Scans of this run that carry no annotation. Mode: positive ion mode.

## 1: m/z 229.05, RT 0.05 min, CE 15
56.21 82
60.10 100
96.76 98
108.34 46
126.67 38
129.95 56
168.45 44
174.13 60
177.67 62
220.23 46

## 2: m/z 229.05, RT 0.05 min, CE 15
131.76 63
156.75 100
183.14 47
194.12 53
214.14 57

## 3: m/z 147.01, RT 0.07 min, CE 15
54.63 65
95.92 46
102.45 57
108.34 75
109.29 59
132.06 100
133.22 59
137.42 67
142.24 95
147.04 51

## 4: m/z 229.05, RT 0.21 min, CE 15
51.46 88
63.63 76
102.05 85
112.12 100
174.06 95
188.50 83
189.07 68
194.06 83
206.38 71
211.06 73

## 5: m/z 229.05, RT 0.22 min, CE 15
80.11 62
87.12 94
93.52 75
138.91 47
149.76 47
154.83 59
192.91 100
194.97 53
194.98 47
198.26 47

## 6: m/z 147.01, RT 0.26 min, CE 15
76.00 62
82.89 60
94.81 38
111.77 62
119.93 50
123.14 54
126.28 100
131.95 54
133.81 60
139.84 60

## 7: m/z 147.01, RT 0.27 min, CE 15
51.95 100
77.00 84

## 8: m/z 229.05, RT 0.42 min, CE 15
56.50 42
59.38 100
65.63 59
79.94 44
87.56 61
91.37 88
107.08 61
112.81 39
115.54 42
170.32 47

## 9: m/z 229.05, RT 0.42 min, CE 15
88.97 100
102.25 69
125.66 78

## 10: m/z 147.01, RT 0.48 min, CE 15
52.54 65
53.12 66
56.77 64
64.92 100
83.60 89
94.89 41
117.91 34
128.77 50
128.78 39
134.95 34

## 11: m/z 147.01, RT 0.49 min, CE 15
141.17 100

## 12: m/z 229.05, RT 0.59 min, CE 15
56.68 50
59.51 60
84.64 52
97.36 48
101.53 65
121.63 83
125.52 55
131.72 87
156.94 100
224.83 50

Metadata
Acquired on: Waters SYNAPT G2-S
